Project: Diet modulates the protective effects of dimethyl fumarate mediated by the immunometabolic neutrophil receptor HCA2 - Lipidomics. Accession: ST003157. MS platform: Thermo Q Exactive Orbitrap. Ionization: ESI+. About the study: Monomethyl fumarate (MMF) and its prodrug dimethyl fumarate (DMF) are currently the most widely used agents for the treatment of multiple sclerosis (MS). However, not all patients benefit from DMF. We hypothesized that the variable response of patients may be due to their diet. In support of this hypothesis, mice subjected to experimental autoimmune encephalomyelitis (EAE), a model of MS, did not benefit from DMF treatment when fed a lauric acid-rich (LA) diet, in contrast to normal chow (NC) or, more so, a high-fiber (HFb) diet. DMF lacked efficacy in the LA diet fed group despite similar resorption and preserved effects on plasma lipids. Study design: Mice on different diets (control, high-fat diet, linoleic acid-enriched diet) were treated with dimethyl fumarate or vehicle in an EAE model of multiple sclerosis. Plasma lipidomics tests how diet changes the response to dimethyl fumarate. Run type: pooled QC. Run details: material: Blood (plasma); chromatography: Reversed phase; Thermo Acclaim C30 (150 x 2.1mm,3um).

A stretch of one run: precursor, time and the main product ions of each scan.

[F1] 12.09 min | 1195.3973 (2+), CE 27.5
1921.617 = 1.00
1506.976 = 0.73
1276.094 = 0.80
869.423 = 0.69
793.137 = 0.71
723.041 = 0.70
709.513 = 0.68
651.530 = 0.70
537.561 = 0.71
482.212 = 0.59
357.511 = 0.51
291.628 = 0.53
264.223 = 0.45
173.629 = 0.48

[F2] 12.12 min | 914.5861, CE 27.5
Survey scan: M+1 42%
846.595 = 0.20
787.531 = 0.28
719.844 = 0.06
663.533 = 1.00
641.557 = 0.08
529.008 = 0.05
283.020 = 0.25
184.074 = 0.09
150.142 = 0.06
146.982 = 0.48
91.954 = 0.23
91.948 = 0.17
86.097 = 0.26
77.019 = 0.05
75.015 = 0.05

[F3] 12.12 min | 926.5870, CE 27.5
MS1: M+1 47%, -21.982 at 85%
858.593 = 0.13
799.520 = 0.34
675.532 = 1.00
653.548 = 0.15
531.346 = 0.08
459.405 = 0.09
146.983 = 0.31
143.813 = 0.08
91.950 = 0.35
86.097 = 0.36

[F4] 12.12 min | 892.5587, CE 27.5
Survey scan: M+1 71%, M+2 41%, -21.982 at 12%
775.527 = 0.23
651.535 = 0.76
146.982 = 0.83
91.951 = 1.00
86.097 = 0.24

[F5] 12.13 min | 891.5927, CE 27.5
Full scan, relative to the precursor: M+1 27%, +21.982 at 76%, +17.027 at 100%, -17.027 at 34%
640.534 = 0.31
392.036 = 0.13
282.810 = 0.15
258.933 = 0.12
184.074 = 0.17
166.947 = 0.11
146.983 = 0.42
122.106 = 0.14
91.952 = 1.00
86.097 = 0.14

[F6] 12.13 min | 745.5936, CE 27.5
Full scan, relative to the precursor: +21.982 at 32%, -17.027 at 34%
689.762 = 0.03
663.865 = 0.04
604.540 = 0.04
595.940 = 0.03
570.647 = 0.03
334.029 = 0.03
185.079 = 0.09
184.074 = 1.00
91.951 = 0.12

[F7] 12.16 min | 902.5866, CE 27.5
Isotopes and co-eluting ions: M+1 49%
834.602 = 0.22
775.527 = 0.38
651.534 = 1.00
629.551 = 0.18
491.252 = 0.03
341.304 = 0.04
146.982 = 0.71
91.949 = 0.05
86.097 = 0.31

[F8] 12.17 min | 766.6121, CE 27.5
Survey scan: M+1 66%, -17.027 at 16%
308.145 = 0.04
184.074 = 1.00
146.983 = 0.08
91.953 = 0.12
86.097 = 0.10
82.074 = 0.04
57.070 = 0.03

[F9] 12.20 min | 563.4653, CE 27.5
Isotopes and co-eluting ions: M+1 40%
563.464 = 1.00
161.911 = 0.07
108.856 = 0.06
91.954 = 0.23
91.948 = 0.14
71.085 = 0.07

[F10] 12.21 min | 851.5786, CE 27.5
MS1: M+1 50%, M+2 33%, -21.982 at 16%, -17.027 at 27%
600.499 = 0.09
596.630 = 0.07
243.747 = 0.07
185.079 = 0.15
184.074 = 1.00
162.956 = 0.16
146.982 = 0.11
91.951 = 0.30
86.097 = 0.14

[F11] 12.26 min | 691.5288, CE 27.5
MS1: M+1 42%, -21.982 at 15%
691.530 = 1.00
429.245 = 0.12
184.074 = 0.10
91.954 = 0.22

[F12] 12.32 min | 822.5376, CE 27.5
763.528 = 0.09
639.534 = 0.46
617.552 = 0.17
465.237 = 0.04
184.074 = 1.00
146.982 = 0.86
95.086 = 0.04
86.097 = 0.31
81.070 = 0.03

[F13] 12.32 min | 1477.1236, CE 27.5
652.540 = 0.87
651.532 = 0.97
648.424 = 0.34
183.956 = 0.30
172.820 = 0.36
146.983 = 1.00

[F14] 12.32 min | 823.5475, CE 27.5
764.531 = 0.11
640.538 = 0.47
639.534 = 0.05
618.556 = 0.19
185.077 = 0.12
184.074 = 1.00
147.986 = 0.04
146.982 = 0.94
95.086 = 0.03
91.954 = 0.04
87.100 = 0.03
86.097 = 0.31

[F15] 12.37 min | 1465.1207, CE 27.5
1299.784 = 0.14
822.602 = 0.26
693.828 = 0.13
639.537 = 0.65
617.551 = 0.16
612.608 = 0.11
504.947 = 0.12
354.427 = 0.11
351.737 = 0.12
304.014 = 0.11
282.281 = 0.21
265.771 = 0.11
264.269 = 1.00
211.135 = 0.11
204.087 = 0.39
186.077 = 0.30
146.982 = 0.42

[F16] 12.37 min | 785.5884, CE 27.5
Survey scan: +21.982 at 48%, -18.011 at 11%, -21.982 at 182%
185.078 = 0.11
184.074 = 1.00
146.982 = 0.06
91.954 = 0.06
91.948 = 0.04
86.097 = 0.04

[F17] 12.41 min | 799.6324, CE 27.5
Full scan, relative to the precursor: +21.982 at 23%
186.078 = 0.14
185.077 = 0.22
184.074 = 1.00
91.954 = 0.04
86.097 = 0.04

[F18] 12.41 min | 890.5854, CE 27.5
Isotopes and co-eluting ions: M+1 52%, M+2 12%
856.440 = 0.06
822.602 = 0.34
763.529 = 0.38
639.535 = 0.76
617.555 = 0.29
462.973 = 0.06
387.922 = 0.06
221.974 = 0.06
184.074 = 0.64
146.982 = 1.00
91.952 = 0.25
86.097 = 0.35

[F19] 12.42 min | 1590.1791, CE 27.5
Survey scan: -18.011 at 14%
1198.782 = 0.09
1197.802 = 0.14
522.855 = 0.07
417.832 = 0.05
376.684 = 0.05
324.560 = 0.08
267.716 = 0.05
184.074 = 1.00
177.001 = 0.04
163.158 = 0.04
158.562 = 0.03
146.982 = 0.08
129.293 = 0.03
125.000 = 0.04

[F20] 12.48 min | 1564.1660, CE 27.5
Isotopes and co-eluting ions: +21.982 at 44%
1197.800 = 0.08
812.626 = 0.04
778.998 = 0.03
691.023 = 0.03
184.074 = 1.00
125.000 = 0.03

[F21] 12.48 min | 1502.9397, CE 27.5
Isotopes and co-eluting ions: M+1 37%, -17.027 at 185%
1328.857 = 0.09
475.012 = 0.08
390.105 = 0.07
366.139 = 0.10
313.491 = 0.07
308.099 = 0.08
301.850 = 0.07
290.088 = 0.17
265.273 = 0.30
264.269 = 0.60
256.837 = 0.06
206.093 = 0.12
205.091 = 0.30
204.087 = 1.00
188.081 = 0.07
187.081 = 0.15
186.077 = 0.52
144.066 = 0.21
138.055 = 0.16
134.089 = 0.06
126.056 = 0.24
111.209 = 0.07

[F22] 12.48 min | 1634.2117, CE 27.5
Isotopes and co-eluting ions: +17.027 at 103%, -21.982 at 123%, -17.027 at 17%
1125.034 = 0.13
972.646 = 0.12
906.771 = 0.10
834.599 = 0.34
822.602 = 0.28
775.523 = 0.47
763.537 = 0.26
726.096 = 0.11
651.535 = 1.00
639.534 = 0.58
617.553 = 0.20
594.478 = 0.10
342.545 = 0.11
323.237 = 0.08
291.666 = 0.09
230.086 = 0.08
186.095 = 0.07
184.074 = 0.38
162.652 = 0.07
146.982 = 0.50
139.877 = 0.05
129.164 = 0.05
123.956 = 0.06

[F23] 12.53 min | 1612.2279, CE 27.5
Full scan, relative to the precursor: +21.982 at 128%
1268.705 = 0.05
824.551 = 0.05
651.531 = 0.07
413.265 = 0.04
369.169 = 0.04
365.299 = 0.04
283.479 = 0.03
230.630 = 0.04
184.074 = 1.00
146.982 = 0.05
125.000 = 0.04

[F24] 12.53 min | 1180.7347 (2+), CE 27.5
1527.892 = 0.18
1526.874 = 0.47
1509.855 = 0.12
1305.795 = 0.13
1198.815 = 0.55
1197.796 = 0.84
1055.838 = 0.11
835.594 = 0.11
834.599 = 0.48
776.539 = 0.27
775.534 = 0.40
699.175 = 0.10
652.537 = 0.18
651.533 = 1.00
352.065 = 0.22
289.868 = 0.09
196.594 = 0.07
184.074 = 0.13
174.638 = 0.06

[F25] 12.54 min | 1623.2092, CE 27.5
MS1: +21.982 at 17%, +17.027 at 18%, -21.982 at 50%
1112.941 = 0.25
1073.442 = 0.20
652.541 = 0.68
651.534 = 0.52
627.526 = 0.30
297.609 = 0.17
251.093 = 0.16
228.406 = 0.15
184.074 = 1.00
181.473 = 0.15
160.943 = 0.16
146.982 = 0.63

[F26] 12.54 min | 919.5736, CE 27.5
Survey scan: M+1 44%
834.593 = 0.30
775.525 = 0.32
651.534 = 1.00
598.070 = 0.08
194.001 = 0.07
146.982 = 0.42
109.014 = 0.08
91.949 = 0.21
86.097 = 0.38
86.092 = 0.08

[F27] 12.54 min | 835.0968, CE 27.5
776.527 = 0.03
775.526 = 0.14
652.538 = 0.23
651.534 = 0.89
629.552 = 0.12
491.253 = 0.08
341.304 = 0.15
184.074 = 0.04
146.982 = 1.00
95.086 = 0.03
93.070 = 0.03
91.953 = 0.09
86.097 = 0.50
81.070 = 0.04
71.086 = 0.03
67.054 = 0.03

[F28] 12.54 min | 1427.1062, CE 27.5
834.595 = 0.38
776.520 = 0.33
652.536 = 1.00
651.531 = 0.90
631.104 = 0.31
565.233 = 0.34
468.962 = 0.32
264.011 = 0.30
146.982 = 0.52

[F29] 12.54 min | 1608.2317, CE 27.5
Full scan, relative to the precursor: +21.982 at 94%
1536.252 = 0.16
1277.149 = 0.16
652.537 = 0.22
651.537 = 0.46
486.928 = 0.13
306.971 = 0.11
266.562 = 0.10
257.328 = 0.11
190.010 = 0.12
184.074 = 1.00
168.843 = 0.10
165.221 = 0.09
146.982 = 0.23
123.247 = 0.09
113.406 = 0.06

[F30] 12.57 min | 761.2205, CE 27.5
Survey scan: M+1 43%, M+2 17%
418.036 = 0.04
417.039 = 0.04
362.027 = 0.06
361.027 = 0.13
360.030 = 0.10
359.030 = 0.09
357.069 = 0.05
356.072 = 0.04
355.072 = 0.04
346.976 = 0.04
302.061 = 0.09
301.060 = 0.15
300.063 = 0.19
299.062 = 0.24
241.094 = 0.04
240.097 = 0.07
239.096 = 0.11
226.044 = 0.03
225.043 = 0.06
185.078 = 0.09
184.074 = 1.00
168.057 = 0.04
167.056 = 0.20
149.046 = 0.04
91.950 = 0.04
91.058 = 0.16
86.097 = 0.04
73.047 = 0.06

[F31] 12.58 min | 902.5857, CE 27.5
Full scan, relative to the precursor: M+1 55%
834.600 = 0.19
775.528 = 0.29
651.535 = 1.00
629.553 = 0.10
491.253 = 0.05
341.306 = 0.06
146.982 = 0.51
91.949 = 0.04
86.097 = 0.28

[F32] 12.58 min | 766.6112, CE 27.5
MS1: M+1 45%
184.074 = 1.00
86.097 = 0.04

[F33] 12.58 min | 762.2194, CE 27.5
184.074 = 1.00
86.097 = 0.03

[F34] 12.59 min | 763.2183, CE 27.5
185.077 = 0.06
184.074 = 1.00
86.097 = 0.04

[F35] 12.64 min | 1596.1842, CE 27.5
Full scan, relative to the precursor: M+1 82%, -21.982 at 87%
1446.909 = 0.24
1261.998 = 0.22
775.541 = 0.34
748.564 = 0.24
725.511 = 0.27
704.592 = 0.20
651.531 = 1.00
651.443 = 0.22
624.573 = 0.24
601.516 = 0.51
464.175 = 0.18
283.140 = 0.15
265.203 = 0.14
258.008 = 0.13
193.827 = 0.15
181.058 = 0.13
149.380 = 0.12
146.982 = 0.47

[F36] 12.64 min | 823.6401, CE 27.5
764.528 = 0.09
640.538 = 0.38
639.530 = 0.05
618.554 = 0.14
185.077 = 0.14
184.074 = 1.00
147.986 = 0.04
146.982 = 0.62
91.950 = 0.08
86.097 = 0.26

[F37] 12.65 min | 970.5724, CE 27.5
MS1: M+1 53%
834.589 = 0.33
775.519 = 0.45
762.558 = 0.17
651.533 = 0.92
576.418 = 0.14
543.652 = 0.15
440.119 = 0.16
324.835 = 0.15
244.008 = 0.13
186.990 = 0.16
146.982 = 0.44
91.952 = 1.00
86.097 = 0.22

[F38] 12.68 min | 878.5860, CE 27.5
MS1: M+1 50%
810.605 = 0.24
751.527 = 0.37
627.536 = 0.65
609.442 = 0.04
605.553 = 0.27
184.074 = 0.04
146.982 = 1.00
91.953 = 0.17
86.097 = 0.34

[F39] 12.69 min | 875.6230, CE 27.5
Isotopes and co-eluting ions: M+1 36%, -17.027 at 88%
827.680 = 0.12
807.634 = 0.16
748.559 = 0.38
624.574 = 1.00
184.074 = 0.44
146.983 = 0.13
143.917 = 0.10
91.952 = 0.45
86.097 = 0.14
83.965 = 0.09

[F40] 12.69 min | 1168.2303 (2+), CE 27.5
2310.759 = 0.46
2275.774 = 0.53
1172.770 = 0.66
1171.781 = 1.00
1036.119 = 0.51
834.606 = 0.48
651.538 = 0.90
321.717 = 0.37
294.005 = 0.35
205.313 = 0.27
188.204 = 0.29
171.276 = 0.32
